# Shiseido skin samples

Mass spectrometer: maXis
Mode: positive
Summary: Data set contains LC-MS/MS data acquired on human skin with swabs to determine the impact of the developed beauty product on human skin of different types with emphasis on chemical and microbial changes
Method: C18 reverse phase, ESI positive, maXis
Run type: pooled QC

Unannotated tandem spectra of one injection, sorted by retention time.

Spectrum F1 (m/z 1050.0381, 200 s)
#mz	rel. int.
1007.947	65
1001.957	74
976.986	80
938.793	49
929.956	110
923.010	89
901.216	81
849.926	57
785.315	100
746.242	101
717.809	76
688.687	80
586.843	56
552.399	90
453.954	65
433.947	88
129.127	112
129.051	1000

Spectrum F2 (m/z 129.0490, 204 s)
#mz	rel. int.
113.061	669
92.941	637
84.087	1000

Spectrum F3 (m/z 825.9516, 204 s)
#mz	rel. int.
822.989	420
751.228	250
733.114	455
732.253	1000
695.692	446
694.759	357
693.939	482
655.660	241
645.773	759
595.755	982
581.929	357
563.325	295
480.855	464
469.922	402
435.286	857
427.980	776
277.181	812
262.887	598

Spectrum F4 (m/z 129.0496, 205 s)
#mz	rel. int.
129.052	1000
110.007	312

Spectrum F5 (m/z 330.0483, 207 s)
#mz	rel. int.
328.214	293
323.047	368
311.082	1000
309.216	460
309.017	546
306.060	362
304.041	391
294.030	477
288.358	109
239.238	511
193.032	500
187.036	121
156.083	425
156.010	391
131.061	402
108.045	862

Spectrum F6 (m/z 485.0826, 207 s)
#mz	rel. int.
458.248	59
439.085	72
428.862	61
403.058	116
400.884	69
388.047	82
387.045	75
386.048	70
385.046	366
377.405	76
366.917	53
352.000	66
349.025	174
339.056	82
313.091	53
312.079	54
311.079	1000
290.926	57

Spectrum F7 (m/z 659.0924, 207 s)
#mz	rel. int.
645.023	408
636.025	367
628.818	233
573.842	171
554.444	197
514.558	209
434.851	229
385.048	184
382.771	171
367.034	207
349.084	167
349.037	1000
340.932	186
333.069	246
313.091	171
311.082	188
297.150	237
291.208	184

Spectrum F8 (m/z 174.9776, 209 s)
#mz	rel. int.
165.005	678
158.978	1000
156.957	827
138.961	554
115.037	744
105.032	281

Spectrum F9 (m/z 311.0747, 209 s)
#mz	rel. int.
292.911	86
290.122	102
269.920	80
258.892	78
248.114	82
245.103	286
234.946	100
218.023	273
209.093	127
174.067	101
173.061	101
172.073	88
170.053	113
156.077	498
156.011	1000
142.165	93
108.041	330
96.045	111

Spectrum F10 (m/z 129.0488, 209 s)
#mz	rel. int.
129.053	1000
128.088	217

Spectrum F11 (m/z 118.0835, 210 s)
#mz	rel. int.
118.086	1000
107.520	340
100.027	265

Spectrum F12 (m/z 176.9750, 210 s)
#mz	rel. int.
159.968	543
152.046	1000
141.957	780
140.989	449

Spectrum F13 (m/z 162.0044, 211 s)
#mz	rel. int.
162.002	267
144.000	1000
142.957	52
135.007	354
132.965	303
113.997	72
102.969	271
84.958	446

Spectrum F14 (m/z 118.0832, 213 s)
#mz	rel. int.
118.084	1000
105.141	29
101.022	160

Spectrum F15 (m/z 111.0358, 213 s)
#mz	rel. int.
97.028	411
88.021	1000
87.001	523

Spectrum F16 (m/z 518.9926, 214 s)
#mz	rel. int.
516.518	164
507.501	1000
502.882	154
500.498	139
498.992	116
484.923	146
454.934	166
454.771	143
424.994	220
412.860	160
396.378	121
395.484	185
392.825	121
370.863	206
300.373	187
287.861	127
260.903	141
192.054	139

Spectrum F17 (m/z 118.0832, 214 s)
#mz	rel. int.
118.105	248
118.084	1000
118.034	395

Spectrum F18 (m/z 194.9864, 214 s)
#mz	rel. int.
177.984	215
177.013	259
176.977	1000
164.868	117
158.971	332
157.966	163
149.006	240
98.983	209

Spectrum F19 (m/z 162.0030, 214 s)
#mz	rel. int.
145.034	356
144.015	970
143.997	1000
125.986	152
123.001	621
112.028	735
102.969	712
84.956	220

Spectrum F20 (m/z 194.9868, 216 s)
#mz	rel. int.
194.991	1000
182.141	150
177.015	203
176.982	676
175.978	102
168.960	70
149.012	128
135.042	358

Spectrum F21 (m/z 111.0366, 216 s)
#mz	rel. int.
99.011	790
97.029	668
96.010	691
91.125	107
91.027	178
88.022	523
87.002	1000

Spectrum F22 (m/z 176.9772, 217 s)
#mz	rel. int.
174.986	789
158.966	560
146.960	504
146.004	1000
81.966	165

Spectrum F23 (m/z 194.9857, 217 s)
#mz	rel. int.
194.989	1000
177.014	323
176.979	701
176.000	172
161.081	161
158.967	340
149.044	148
142.950	178
139.938	166

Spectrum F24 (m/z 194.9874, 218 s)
#mz	rel. int.
176.978	1000
175.993	130
167.022	232
158.978	497
136.076	143
135.029	205

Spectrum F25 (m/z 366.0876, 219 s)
#mz	rel. int.
364.297	402
354.983	1000
338.083	891
307.910	879
274.845	976
271.125	488
268.269	940
255.872	854
253.092	952
249.104	940
214.167	829
135.003	402
117.088	695

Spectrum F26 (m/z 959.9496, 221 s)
#mz	rel. int.
958.076	195
957.998	1000
901.989	168
863.667	188
861.199	215
848.171	344
845.849	242
823.827	348
803.006	273
802.650	164
777.091	258
758.193	293
687.862	219
676.762	172
554.752	391
542.991	238
500.188	320
364.966	238

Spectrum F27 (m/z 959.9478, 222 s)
#mz	rel. int.
957.998	873
957.942	456
922.802	1000
852.849	582
847.949	399
847.908	519
827.652	437
823.653	418
811.176	582
790.011	386
752.301	538
749.258	456
748.790	373
693.806	614
659.706	557
563.958	614
547.249	380
394.901	500

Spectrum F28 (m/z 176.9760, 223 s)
#mz	rel. int.
176.978	1000
167.039	307
160.942	199
159.970	691
158.983	172
158.970	202
157.987	207
157.006	62
150.971	224
142.084	224

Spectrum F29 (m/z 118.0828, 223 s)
#mz	rel. int.
118.122	352
118.086	1000
118.036	265

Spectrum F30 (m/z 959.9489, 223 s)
#mz	rel. int.
959.963	1000
958.148	79
957.989	130
952.193	28
949.969	74
909.112	69
883.115	39
874.059	65
864.985	46
850.662	46
822.682	95
814.732	127
758.418	84
704.652	51
687.701	78
655.163	91
537.771	76
355.918	90

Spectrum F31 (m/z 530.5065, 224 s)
#mz	rel. int.
507.502	1000
493.088	211
475.873	190
470.002	239
459.223	199
455.922	297
455.404	306
452.907	205
404.497	226
397.804	345
354.798	379
352.321	330
312.188	260
282.916	180
266.954	257
263.924	217
226.890	407
135.003	202

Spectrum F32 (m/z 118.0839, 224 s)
#mz	rel. int.
118.085	1000
115.502	277

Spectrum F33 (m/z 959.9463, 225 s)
#mz	rel. int.
957.995	1000
872.357	601
860.842	371
848.012	524
846.679	476
832.143	364
830.000	441
827.038	594
825.962	434
817.117	482
747.722	378
742.705	434
644.030	637
534.808	315
533.255	531
440.817	804
396.217	469
315.863	706

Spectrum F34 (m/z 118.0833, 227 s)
#mz	rel. int.
118.086	1000
91.051	16
82.015	187

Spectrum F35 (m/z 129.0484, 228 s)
#mz	rel. int.
108.494	637
105.529	1000
92.939	369

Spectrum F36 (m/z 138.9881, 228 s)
#mz	rel. int.
138.990	874
120.980	1000
118.005	234
104.003	155
102.970	318
84.957	630

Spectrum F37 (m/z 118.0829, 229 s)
#mz	rel. int.
118.086	1000
109.026	136
108.984	71
106.026	127
100.902	48
100.022	130
99.969	52

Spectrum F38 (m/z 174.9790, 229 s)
#mz	rel. int.
174.976	1000
157.090	306
141.993	229
125.970	264
106.987	83
105.032	143
84.086	154

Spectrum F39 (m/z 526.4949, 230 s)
#mz	rel. int.
526.502	1000
504.091	152
482.844	371
480.490	185
471.779	188
456.801	170
452.053	237
451.192	161
434.878	243
427.265	213
425.025	164
407.875	316
376.446	249
356.045	225
346.849	210
320.872	204
298.270	182
155.975	131

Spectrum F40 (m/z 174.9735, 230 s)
#mz	rel. int.
164.968	1000
157.968	761
156.959	823
139.967	849
138.959	752
120.950	805
115.035	823
108.029	159
92.948	496

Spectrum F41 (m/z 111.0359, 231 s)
#mz	rel. int.
100.031	807
99.009	323
97.029	587
88.021	1000
88.010	645
75.042	432

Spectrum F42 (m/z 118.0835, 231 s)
#mz	rel. int.
118.084	1000
97.494	308

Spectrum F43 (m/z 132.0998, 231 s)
#mz	rel. int.
132.102	767
113.965	1000
87.051	441

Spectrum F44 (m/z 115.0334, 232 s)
#mz	rel. int.
115.036	1000
112.036	467
99.000	569

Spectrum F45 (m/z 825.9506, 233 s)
#mz	rel. int.
761.085	892
749.667	527
736.988	752
712.670	597
693.985	620
693.899	512
680.756	721
581.941	729
579.999	512
572.829	667
427.911	783
398.982	520
358.884	714
336.888	535
335.909	675
263.904	1000
245.888	605
210.957	636

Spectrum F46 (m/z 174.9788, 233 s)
#mz	rel. int.
174.980	1000
156.969	134
140.009	152
115.037	215

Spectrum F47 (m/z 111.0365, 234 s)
#mz	rel. int.
99.015	690
88.019	690
84.007	731
79.017	1000

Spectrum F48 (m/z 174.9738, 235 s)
#mz	rel. int.
174.975	1000
162.010	124
156.971	101
143.989	180

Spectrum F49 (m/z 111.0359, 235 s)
#mz	rel. int.
109.038	416
100.027	141
97.027	725
96.011	242
88.025	1000
87.002	442
79.016	297

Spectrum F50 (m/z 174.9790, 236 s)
#mz	rel. int.
172.993	1000
152.986	535
79.067	419

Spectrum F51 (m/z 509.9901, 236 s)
#mz	rel. int.
507.479	243
498.489	1000
475.831	308
459.863	259
396.376	425
392.825	249
375.799	237
371.802	237
342.932	209
340.860	259
335.945	298
323.225	228
315.077	222
313.204	295
258.960	295
248.998	298
223.063	255
210.953	378

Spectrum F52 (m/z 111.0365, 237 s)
#mz	rel. int.
97.027	324
88.023	990
79.016	1000

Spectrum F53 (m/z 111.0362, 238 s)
#mz	rel. int.
100.030	863
99.012	627
97.032	813
87.005	503
79.018	1000
74.974	354
74.930	484

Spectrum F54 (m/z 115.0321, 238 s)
#mz	rel. int.
115.035	1000
97.992	105

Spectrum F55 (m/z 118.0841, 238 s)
#mz	rel. int.
118.086	1000
115.505	268
105.025	246

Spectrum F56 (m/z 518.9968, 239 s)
#mz	rel. int.
507.506	1000
504.868	500
498.489	917
463.990	412
460.843	519
459.848	444
459.328	519
443.928	412
442.465	569
429.829	528
404.495	389
397.334	500
341.937	417
330.878	398
322.837	491
318.918	634
272.134	426
264.840	491

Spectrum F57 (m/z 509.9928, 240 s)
#mz	rel. int.
508.005	392
507.498	1000
506.879	179
498.990	164
498.494	356
490.821	221
484.838	156
480.478	168
466.867	209
457.959	179
455.941	221
423.855	240
406.893	187
374.389	173
352.111	181
325.849	187
319.932	299
238.947	170

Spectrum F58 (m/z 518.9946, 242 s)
#mz	rel. int.
519.002	207
516.516	653
508.512	437
507.822	228
507.493	1000
489.032	156
480.491	240
472.394	195
453.943	156
449.807	270
428.158	323
415.904	311
390.858	258
389.967	284
350.344	177
347.761	329
342.931	222
96.011	344

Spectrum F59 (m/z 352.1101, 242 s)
#mz	rel. int.
352.114	1000
334.097	168
313.880	139
312.202	138
297.210	131
288.044	125
286.964	123
258.885	87
248.034	98
198.912	27
168.964	96

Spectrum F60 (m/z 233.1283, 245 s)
#mz	rel. int.
215.200	833
214.988	656
204.088	755
197.042	978
131.036	200
117.066	989
115.050	1000
